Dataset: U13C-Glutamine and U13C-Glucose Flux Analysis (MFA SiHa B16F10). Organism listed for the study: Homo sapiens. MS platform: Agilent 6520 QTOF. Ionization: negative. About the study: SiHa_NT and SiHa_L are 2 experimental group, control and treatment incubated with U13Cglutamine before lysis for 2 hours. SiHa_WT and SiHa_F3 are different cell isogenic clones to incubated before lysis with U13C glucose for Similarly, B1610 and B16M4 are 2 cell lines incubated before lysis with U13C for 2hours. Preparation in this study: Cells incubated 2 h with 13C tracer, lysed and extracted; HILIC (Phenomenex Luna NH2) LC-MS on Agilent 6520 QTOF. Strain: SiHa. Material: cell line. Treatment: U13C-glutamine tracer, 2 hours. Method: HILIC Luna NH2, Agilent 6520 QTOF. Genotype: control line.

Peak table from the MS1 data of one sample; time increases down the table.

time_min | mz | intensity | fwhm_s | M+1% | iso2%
12.84 | 193.052 | 1.5e3 | 23 | - | -
12.84 | 368.891 | 1.2e3 | 13 | - | -
12.85 | 271.098 | 2.1e3 | 37 | - | -
12.85 | 612.799 | 1.4e3 | 29 | - | -
12.85 | 267.071 | 1.3e3 | 21 | - | -
12.85 | 192.069 | 1.2e3 | 57 | - | -
12.85 | 512.828 | 1.2e3 | 13 | - | -
12.87 | 234.926 | 1.2e3 | 24 | - | -
12.87 | 594.788 | 1.2e3 | 15 | - | -
12.89 | 336.906 | 2.0e3 | 40 | - | -
12.89 | 285.100 | 1.7e3 | 40 | - | -
12.90 | 164.974 | 2.4e3 | 66 | - | -
12.90 | 155.947 | 1.6e3 | 69 | - | -
12.90 | 238.956 | 1.6e3 | 27 | - | -
12.90 | 340.989 | 1.4e3 | 27 | - | -
12.90 | 352.861 | 1.3e3 | 52 | - | -
12.92 | 314.926 | 1.3e3 | 24 | - | -
12.92 | 362.967 | 1.2e3 | 17 | - | -
12.97 | 336.956 | 1.5e3 | 6 | - | -
12.97 | 391.288 | 1.4e3 | 66 | - | -
12.99 | 506.830 | 1.5e3 | 21 | - | -
12.99 | 158.951 | 1.1e3 | 8 | - | -
13.00 | 254.906 | 1.5e3 | 38 | - | -
13.00 | 331.265 | 1.3e3 | 29 | - | -
13.02 | 440.872 | 1.8e3 | 21 | - | -
13.02 | 180.954 | 1.6e3 | 64 | - | -
13.02 | 292.894 | 1.3e3 | 32 | - | -
13.02 | 301.051 | 1.1e3 | 12 | - | -
13.04 | 434.855 | 1.6e3 | 43 | - | -
13.04 | 154.063 | 1.3e3 | 6 | - | -
13.04 | 328.893 | 1.3e3 | 46 | - | -
13.05 | 138.943 | 2.1e3 | 34 | - | -
13.05 | 328.891 | 1.3e3 | 17 | - | -
13.05 | 512.832 | 1.3e3 | 16 | - | -
13.05 | 540.822 | 1.3e3 | 13 | - | -
13.05 | 594.781 | 1.3e3 | 14 | - | -
13.05 | 216.922 | 9.9e2 | 26 | - | -
13.05 | 202.052 | 9.9e2 | 44 | - | -
13.07 | 98.952 | 2.4e3 | 36 | - | -
13.07 | 336.960 | 1.6e3 | 11 | - | -
13.07 | 428.852 | 1.3e3 | 31 | - | -
13.07 | 124.964 | 1.0e3 | 18 | - | -
13.07 | 556.799 | 1.0e3 | 21 | - | -
13.09 | 222.928 | 1.8e3 | 42 | - | -
13.09 | 456.840 | 1.4e3 | 43 | - | -
13.09 | 233.049 | 1.3e3 | 13 | - | -
13.10 | 230.927 | 2.0e3 | 22 | - | -
13.10 | 283.263 | 1.7e3 | 7 | - | -
13.10 | 174.059 | 1.4e3 | 39 | - | -
13.10 | 392.934 | 1.3e3 | 12 | - | -
13.10 | 198.911 | 1.1e3 | 26 | - | -
13.12 | 350.869 | 1.3e3 | 36 | - | -
13.12 | 322.886 | 1.1e3 | 17 | - | -
13.14 | 134.973 | 2.4e3 | 38 | - | -
13.14 | 176.929 | 1.9e3 | 71 | - | -
13.14 | 162.962 | 1.3e3 | 39 | - | -
13.14 | 204.913 | 1.1e3 | 23 | - | -
13.20 | 475.921 | 1.1e3 | 10 | - | -
13.20 | 253.023 | 9.8e2 | 5 | - | -
13.22 | 365.940 | 3.1e3 | 8 | - | -
13.22 | 405.933 | 2.5e3 | 8 | - | -
13.22 | 471.905 | 2.0e3 | 9 | - | -
13.22 | 369.957 | 1.7e3 | 12 | - | -
13.22 | 341.985 | 1.3e3 | 12 | - | -
13.22 | 409.945 | 1.2e3 | 7 | - | -
13.22 | 208.068 | 1.1e3 | 9 | - | -
13.22 | 336.910 | 1.0e3 | 12 | - | -
13.24 | 263.005 | 1.7e3 | 7 | - | -
13.24 | 303.985 | 1.4e3 | 14 | - | -
13.24 | 371.945 | 1.0e3 | 14 | - | -
13.25 | 276.003 | 2.4e3 | 21 | - | -
13.25 | 319.004 | 1.4e3 | 10 | - | -
13.25 | 283.264 | 1.2e3 | 6 | - | -
13.25 | 238.021 | 1.2e3 | 7 | - | -
13.25 | 476.970 | 1.0e3 | 10 | - | -
13.27 | 271.983 | 3.0e3 | 17 | - | -
13.27 | 198.020 | 2.5e3 | 19 | - | -
13.27 | 155.014 | 2.4e3 | 13 | - | -
13.27 | 293.965 | 1.6e3 | 12 | - | -
13.27 | 436.979 | 1.5e3 | 9 | - | -
13.27 | 379.958 | 1.4e3 | 9 | - | -
13.27 | 456.008 | 1.3e3 | 6 | - | -
13.27 | 297.977 | 1.1e3 | 12 | - | -
13.29 | 375.019 | 2.0e3 | 8 | - | -
13.29 | 318.021 | 1.2e3 | 10 | - | -
13.30 | 371.009 | 1.7e3 | 11 | - | -
13.30 | 371.941 | 1.0e3 | 11 | - | -
13.34 | 327.980 | 1.7e3 | 17 | - | -
13.34 | 176.048 | 1.3e3 | 17 | - | -
13.34 | 349.963 | 1.3e3 | 13 | - | -
13.34 | 450.996 | 1.2e3 | 11 | - | -
13.34 | 196.008 | 9.9e2 | 11 | - | -
13.35 | 273.994 | 2.8e3 | 21 | - | -
13.35 | 312.045 | 1.8e3 | 16 | - | -
13.35 | 512.034 | 1.7e3 | 13 | - | -
13.37 | 390.040 | 1.8e3 | 20 | - | -
13.37 | 218.050 | 1.4e3 | 20 | - | -
13.37 | 174.959 | 1.2e3 | 8 | - | -
13.37 | 319.007 | 1.1e3 | 17 | - | -
13.37 | 681.070 | 1.1e3 | 13 | - | -
13.39 | 339.045 | 2.5e3 | 8 | - | -
13.39 | 334.032 | 1.9e3 | 11 | - | -
13.39 | 468.067 | 1.8e3 | 8 | - | -
13.39 | 503.065 | 1.6e3 | 15 | - | -
13.39 | 686.083 | 1.5e3 | 14 | - | -
13.39 | 506.079 | 1.3e3 | 5 | - | -
13.39 | 701.091 | 1.1e3 | 9 | - | -
13.40 | 214.036 | 2.9e3 | 23 | - | -
13.40 | 294.078 | 2.8e3 | 11 | - | -
13.40 | 490.049 | 2.5e3 | 14 | - | -
13.40 | 279.013 | 2.2e3 | 11 | - | -
13.40 | 311.041 | 1.9e3 | 19 | - | -
13.40 | 450.097 | 1.9e3 | 14 | - | -
13.40 | 541.063 | 1.8e3 | 8 | - | -
13.40 | 507.075 | 1.7e3 | 18 | - | -
13.40 | 334.028 | 1.7e3 | 13 | - | -
13.40 | 385.022 | 1.5e3 | 7 | - | -
13.40 | 464.109 | 1.3e3 | 14 | - | -
13.40 | 645.061 | 1.1e3 | 7 | - | -
13.42 | 91.054 | 2.7e3 | 18 | - | -
13.42 | 317.066 | 2.4e3 | 10 | - | -
13.42 | 339.050 | 2.2e3 | 7 | - | -
13.42 | 456.084 | 1.8e3 | 16 | - | -
13.42 | 494.061 | 1.7e3 | 15 | - | -
13.42 | 531.070 | 1.4e3 | 13 | - | -
13.42 | 682.075 | 1.3e3 | 11 | - | -
13.42 | 685.078 | 1.3e3 | 18 | - | -
13.42 | 659.081 | 1.2e3 | 12 | - | -
13.42 | 486.089 | 1.2e3 | 7 | - | -
13.42 | 516.053 | 1.2e3 | 11 | - | -
13.42 | 699.082 | 1.1e3 | 7 | - | -
13.42 | 448.093 | 1.1e3 | 13 | - | -
13.42 | 472.076 | 1.0e3 | 12 | - | -
13.42 | 645.068 | 1.0e3 | 8 | - | -
13.44 | 442.073 | 2.4e3 | 14 | - | -
13.44 | 325.056 | 2.1e3 | 11 | - | -
13.44 | 527.053 | 1.9e3 | 16 | - | -
13.44 | 486.036 | 1.8e3 | 9 | - | -
13.44 | 286.002 | 1.8e3 | 9 | - | -
13.44 | 478.069 | 1.7e3 | 15 | - | -
13.44 | 531.063 | 1.7e3 | 7 | - | -
13.44 | 667.055 | 1.2e3 | 13 | - | -
13.44 | 463.109 | 1.2e3 | 12 | - | -
13.44 | 880.041 | 1.1e3 | 16 | - | -
13.44 | 664.097 | 1.1e3 | 18 | - | -
13.44 | 540.062 | 1.1e3 | 5 | - | -
13.44 | 263.005 | 9.9e2 | 36 | - | -
13.45 | 504.065 | 3.2e3 | 17 | - | -
13.45 | 500.056 | 2.7e3 | 16 | - | -
13.45 | 71.017 | 2.2e3 | 20 | - | -
13.45 | 460.099 | 1.7e3 | 15 | - | -
13.45 | 346.036 | 1.6e3 | 14 | - | -
13.45 | 492.076 | 1.3e3 | 14 | - | -
13.45 | 227.106 | 1.2e3 | 11 | - | -
13.45 | 678.110 | 1.1e3 | 15 | - | -
13.47 | 347.028 | 2.2e3 | 11 | - | -
13.47 | 482.081 | 1.7e3 | 18 | - | -
13.47 | 483.086 | 1.7e3 | 19 | - | -
13.47 | 285.104 | 1.4e3 | 7 | - | -
13.47 | 705.098 | 1.1e3 | 10 | - | -
13.47 | 263.997 | 1.0e3 | 11 | - | -
13.47 | 484.084 | 1.0e3 | 7 | - | -
13.49 | 292.069 | 3.0e3 | 15 | - | -
13.49 | 514.067 | 2.7e3 | 20 | - | -
13.49 | 352.055 | 2.2e3 | 24 | - | -
13.49 | 461.103 | 2.1e3 | 15 | - | -
13.49 | 487.100 | 1.8e3 | 13 | - | -
13.49 | 74.027 | 1.6e3 | 20 | - | -
13.49 | 351.047 | 1.5e3 | 18 | - | -
13.49 | 271.104 | 1.4e3 | 12 | - | -
13.49 | 701.099 | 1.3e3 | 12 | - | -
13.49 | 544.071 | 1.2e3 | 9 | - | -
13.49 | 674.101 | 1.1e3 | 12 | - | -
13.49 | 506.096 | 1.1e3 | 7 | - | -
13.49 | 718.082 | 1.1e3 | 6 | - | -
13.50 | 465.118 | 2.1e3 | 16 | - | -
13.50 | 338.064 | 1.9e3 | 5 | - | -
13.50 | 706.003 | 1.6e3 | 14 | - | -
13.50 | 527.063 | 1.6e3 | 9 | - | -
13.52 | 348.042 | 3.1e3 | 20 | - | -
13.52 | 700.097 | 1.6e3 | 18 | - | -
13.52 | 696.086 | 1.4e3 | 18 | - | -
13.52 | 353.056 | 1.3e3 | 24 | - | -
13.52 | 513.091 | 1.3e3 | 18 | - | -
13.52 | 705.106 | 1.1e3 | 10 | - | -
13.54 | 522.079 | 2.2e3 | 5 | - | -
13.54 | 518.080 | 1.9e3 | 18 | - | -
13.54 | 501.110 | 1.6e3 | 17 | - | -
13.55 | 169.034 | 3.0e3 | 13 | - | -
13.55 | 546.080 | 2.0e3 | 21 | - | -
13.55 | 324.054 | 2.0e3 | 21 | - | -
13.55 | 517.077 | 1.4e3 | 20 | - | -
13.55 | 714.109 | 1.2e3 | 17 | - | -
13.57 | 541.067 | 3.0e3 | 17 | - | -
13.57 | 713.100 | 1.0e3 | 8 | - | -
13.59 | 497.099 | 2.7e3 | 20 | 31 | -
13.59 | 545.076 | 1.6e3 | 22 | - | -
13.59 | 502.111 | 1.6e3 | 17 | - | -
13.59 | 544.078 | 1.3e3 | 5 | - | -
13.59 | 719.120 | 1.2e3 | 16 | - | -
13.59 | 496.097 | 1.2e3 | 9 | - | -
13.59 | 727.102 | 1.1e3 | 14 | - | -
13.60 | 541.079 | 2.7e3 | 8 | - | -
13.60 | 528.088 | 2.5e3 | 15 | - | -
13.60 | 715.115 | 2.0e3 | 18 | - | -
13.60 | 746.104 | 1.0e3 | 8 | - | -
13.62 | 536.099 | 2.9e3 | 7 | 36 | -
13.62 | 106.072 | 1.8e3 | 12 | - | -
13.62 | 710.099 | 1.6e3 | 20 | - | -
13.62 | 130.044 | 1.6e3 | 12 | - | -
13.62 | 319.149 | 1.5e3 | 9 | - | -
13.62 | 526.088 | 1.2e3 | 9 | - | -
13.62 | 511.113 | 1.1e3 | 16 | 52 | -
13.64 | 341.081 | 2.1e3 | 8 | - | -
13.64 | 751.111 | 1.7e3 | 15 | - | -
13.64 | 550.077 | 1.6e3 | 12 | - | -
13.64 | 535.099 | 1.3e3 | 14 | - | -
13.64 | 737.098 | 1.3e3 | 13 | 48 | -
13.65 | 729.129 | 2.3e3 | 15 | - | -
13.65 | 531.087 | 1.9e3 | 12 | - | -
13.65 | 724.112 | 1.7e3 | 13 | - | -
13.65 | 516.132 | 1.4e3 | 12 | - | -
13.67 | 102.057 | 2.4e3 | 21 | - | -
13.67 | 541.115 | 2.3e3 | 7 | - | -
13.67 | 285.998 | 2.3e3 | 40 | - | -
13.67 | 319.143 | 1.6e3 | 5 | - | -
13.67 | 565.110 | 1.6e3 | 20 | - | -
13.67 | 130.041 | 1.6e3 | 11 | - | -
13.67 | 727.118 | 1.2e3 | 11 | - | -
13.67 | 358.055 | 1.1e3 | 19 | - | -
13.67 | 314.134 | 1.0e3 | 30 | - | -
13.69 | 291.015 | 2.9e3 | 8 | - | -
13.69 | 172.042 | 1.9e3 | 26 | - | -
13.69 | 746.095 | 1.2e3 | 10 | 42 | -
13.69 | 314.130 | 1.1e3 | 7 | - | -
13.69 | 253.039 | 1.1e3 | 18 | - | -
13.69 | 91.050 | 1.1e3 | 5 | - | -
13.69 | 168.146 | 1.0e3 | 26 | - | -
13.70 | 543.128 | 2.8e3 | 13 | - | -
13.70 | 319.094 | 2.7e3 | 20 | - | -
13.70 | 734.144 | 2.0e3 | 12 | - | -
13.70 | 539.106 | 1.3e3 | 9 | - | -
13.70 | 368.992 | 1.2e3 | 37 | - | -
13.72 | 170.035 | 2.6e3 | 32 | - | -
13.72 | 534.099 | 1.9e3 | 16 | - | -
13.72 | 756.127 | 1.3e3 | 17 | - | -
13.74 | 129.038 | 2.5e3 | 22 | - | -
13.74 | 380.033 | 1.2e3 | 21 | - | -
13.75 | 399.039 | 1.5e3 | 19 | - | -
13.75 | 336.109 | 1.2e3 | 9 | - | -
13.75 | 363.973 | 1.2e3 | 19 | - | -
13.77 | 409.070 | 1.8e3 | 18 | - | -
13.77 | 558.090 | 1.7e3 | 18 | 41 | -
13.77 | 227.101 | 1.6e3 | 60 | - | -
13.77 | 361.044 | 1.1e3 | 7 | - | -
13.77 | 312.996 | 9.9e2 | 23 | - | -
13.79 | 277.006 | 1.9e3 | 27 | - | -
13.79 | 211.030 | 1.4e3 | 23 | - | -
13.79 | 465.009 | 1.2e3 | 17 | - | -
13.80 | 831.136 | 2.3e3 | 15 | - | -
13.80 | 233.062 | 2.3e3 | 4 | - | -
13.80 | 277.010 | 2.1e3 | 18 | - | -
13.80 | 341.992 | 1.6e3 | 35 | - | -
13.80 | 215.033 | 1.2e3 | 54 | - | -
13.82 | 319.002 | 2.9e3 | 20 | - | -
13.82 | 836.152 | 2.5e3 | 15 | 32 | -
13.82 | 470.026 | 1.9e3 | 19 | - | -
13.84 | 858.133 | 2.0e3 | 16 | - | -
13.84 | 853.122 | 1.7e3 | 16 | 49 | -
13.84 | 510.020 | 1.2e3 | 8 | - | -
13.84 | 475.041 | 1.1e3 | 22 | - | -
13.84 | 434.059 | 1.0e3 | 16 | - | -
13.85 | 853.112 | 2.0e3 | 10 | 41 | -
13.85 | 289.057 | 1.0e3 | 5 | - | -
13.85 | 510.016 | 1.0e3 | 15 | - | -
13.87 | 313.985 | 2.5e3 | 26 | - | -
13.87 | 417.094 | 1.7e3 | 11 | - | -
13.87 | 246.981 | 1.3e3 | 30 | - | -
13.87 | 157.122 | 1.3e3 | 23 | - | -
13.87 | 758.070 | 1.1e3 | 14 | - | -
13.89 | 379.957 | 1.9e3 | 20 | - | -
13.90 | 384.975 | 2.3e3 | 16 | - | -
13.90 | 424.966 | 1.2e3 | 21 | - | -
13.90 | 439.077 | 1.1e3 | 16 | - | -
13.92 | 419.948 | 1.4e3 | 16 | - | -
13.92 | 204.970 | 1.3e3 | 7 | - | -
13.92 | 412.078 | 1.3e3 | 16 | - | -
13.92 | 178.980 | 1.0e3 | 19 | - | -
13.94 | 706.050 | 2.4e3 | 8 | - | -
13.94 | 208.066 | 1.5e3 | 11 | - | -
13.95 | 253.024 | 1.2e3 | 7 | - | -
13.95 | 291.098 | 1.2e3 | 22 | - | -
13.95 | 746.058 | 1.1e3 | 16 | 48 | -
13.95 | 318.148 | 1.1e3 | 71 | - | -
13.97 | 198.964 | 3.0e3 | 39 | - | -
13.97 | 289.062 | 1.3e3 | 6 | - | -
13.97 | 391.282 | 1.1e3 | 28 | - | -
13.99 | 156.011 | 2.0e3 | 19 | - | -
13.99 | 185.091 | 1.9e3 | 38 | - | -
13.99 | 584.015 | 1.7e3 | 16 | 39 | -
13.99 | 283.264 | 1.6e3 | 72 | - | -
13.99 | 728.046 | 1.6e3 | 21 | 29 | -
13.99 | 251.063 | 1.1e3 | 31 | - | -
13.99 | 259.978 | 1.1e3 | 10 | - | -
14.00 | 349.008 | 2.9e3 | 12 | - | -
14.00 | 158.950 | 1.3e3 | 34 | - | -
14.00 | 454.968 | 1.1e3 | 14 | - | -
14.02 | 283.034 | 2.5e3 | 18 | - | -
14.02 | 247.048 | 1.9e3 | 14 | - | -
14.02 | 204.968 | 1.4e3 | 34 | - | -
14.02 | 265.147 | 1.3e3 | 35 | - | -
14.02 | 257.044 | 1.0e3 | 31 | - | -
14.02 | 750.029 | 1.0e3 | 20 | - | -
14.04 | 706.057 | 2.8e3 | 11 | - | -
14.04 | 334.896 | 2.6e3 | 28 | - | -
14.04 | 388.999 | 1.2e3 | 20 | - | -
14.04 | 227.200 | 9.9e2 | 41 | - | -
14.05 | 167.080 | 1.6e3 | 40 | - | -
14.05 | 134.037 | 1.4e3 | 8 | - | -
14.05 | 449.284 | 1.0e3 | 31 | - | -
14.07 | 724.075 | 2.2e3 | 18 | - | -
14.07 | 164.965 | 1.8e3 | 35 | - | -
14.07 | 223.056 | 1.2e3 | 6 | - | -
14.07 | 605.997 | 1.1e3 | 28 | - | -
14.07 | 433.289 | 1.0e3 | 16 | - | -
14.09 | 195.051 | 1.4e3 | 11 | - | -
14.09 | 204.914 | 1.3e3 | 13 | - | -
14.09 | 222.064 | 1.1e3 | 7 | - | -
14.10 | 254.960 | 3.1e3 | 46 | - | -
14.10 | 174.059 | 2.1e3 | 43 | - | -
14.10 | 289.068 | 1.3e3 | 14 | - | -
14.12 | 176.928 | 1.8e3 | 9 | - | -
14.12 | 400.867 | 1.4e3 | 28 | - | -
14.12 | 204.970 | 1.4e3 | 7 | - | -
14.14 | 162.961 | 1.6e3 | 34 | - | -
14.15 | 447.274 | 1.3e3 | 34 | - | -
14.15 | 357.026 | 1.2e3 | 41 | - | -
14.15 | 143.108 | 1.1e3 | 83 | - | -
14.15 | 254.904 | 1.0e3 | 11 | - | -
14.17 | 158.948 | 1.4e3 | 6 | - | -
14.17 | 196.993 | 1.3e3 | 23 | - | -
14.17 | 274.049 | 1.0e3 | 7 | - | -
14.20 | 176.930 | 2.4e3 | 41 | - | -
14.20 | 230.927 | 1.9e3 | 29 | - | -
14.20 | 173.106 | 1.7e3 | 15 | - | -
14.20 | 150.077 | 1.0e3 | 10 | - | -
14.22 | 134.973 | 2.9e3 | 58 | - | -
14.22 | 405.158 | 2.4e3 | 71 | 35 | -
14.22 | 124.964 | 1.9e3 | 31 | - | -
14.22 | 325.027 | 1.0e3 | 19 | - | -
14.22 | 261.126 | 1.0e3 | 16 | - | -
14.24 | 255.233 | 1.8e3 | 146 | - | -
14.24 | 983.001 | 1.6e3 | 157 | - | -
14.24 | 331.266 | 1.0e3 | 35 | - | -
14.25 | 204.913 | 1.9e3 | 21 | - | -
14.25 | 416.267 | 1.6e3 | 72 | - | -
14.25 | 276.940 | 1.1e3 | 25 | - | -
14.27 | 173.039 | 2.7e3 | 10 | - | -
14.27 | 285.046 | 1.8e3 | 44 | - | -
14.27 | 285.099 | 1.6e3 | 58 | - | -
14.27 | 310.896 | 1.3e3 | 13 | - | -
14.29 | 138.943 | 2.8e3 | 39 | - | -
14.29 | 216.921 | 1.9e3 | 34 | - | -
14.29 | 198.912 | 1.2e3 | 33 | - | -
14.30 | 336.898 | 1.2e3 | 32 | - | -
14.30 | 432.263 | 1.2e3 | 54 | - | -
14.30 | 232.064 | 1.2e3 | 39 | - | -
14.30 | 291.056 | 1.1e3 | 9 | - | -
14.32 | 177.037 | 1.9e3 | 42 | - | -
14.32 | 254.908 | 1.1e3 | 15 | - | -
14.34 | 255.023 | 1.1e3 | 11 | - | -
14.35 | 433.290 | 1.4e3 | 15 | - | -
14.35 | 196.993 | 1.3e3 | 7 | - | -
14.37 | 247.047 | 2.0e3 | 11 | - | -
14.37 | 253.021 | 1.9e3 | 32 | - | -
14.37 | 202.055 | 1.0e3 | 32 | - | -
14.39 | 192.069 | 1.4e3 | 115 | - | -
14.39 | 441.135 | 1.2e3 | 37 | - | -
14.40 | 234.924 | 1.5e3 | 29 | - | -
14.40 | 157.123 | 1.3e3 | 67 | - | -
14.40 | 235.180 | 1.0e3 | 68 | - | -
14.45 | 233.044 | 1.8e3 | 10 | - | -
14.47 | 288.921 | 1.7e3 | 28 | - | -
14.49 | 218.911 | 2.0e3 | 26 | - | -
14.49 | 399.987 | 1.6e3 | 35 | - | -
14.50 | 195.051 | 2.1e3 | 18 | - | -
14.52 | 178.973 | 1.9e3 | 29 | - | -
14.52 | 150.077 | 1.8e3 | 28 | - | -
14.52 | 183.062 | 1.3e3 | 25 | - | -
14.52 | 150.934 | 1.2e3 | 49 | - | -
14.54 | 118.953 | 2.2e3 | 25 | - | -
14.54 | 274.904 | 2.1e3 | 32 | - | -
14.54 | 322.013 | 1.9e3 | 26 | - | -
14.54 | 527.068 | 1.6e3 | 8 | - | -
14.54 | 384.015 | 1.2e3 | 20 | - | -
14.54 | 286.041 | 1.1e3 | 22 | - | -
14.55 | 279.048 | 2.0e3 | 24 | - | -
14.55 | 319.073 | 1.5e3 | 9 | - | -
14.55 | 688.142 | 1.4e3 | 17 | - | -
14.55 | 726.125 | 1.2e3 | 14 | - | -
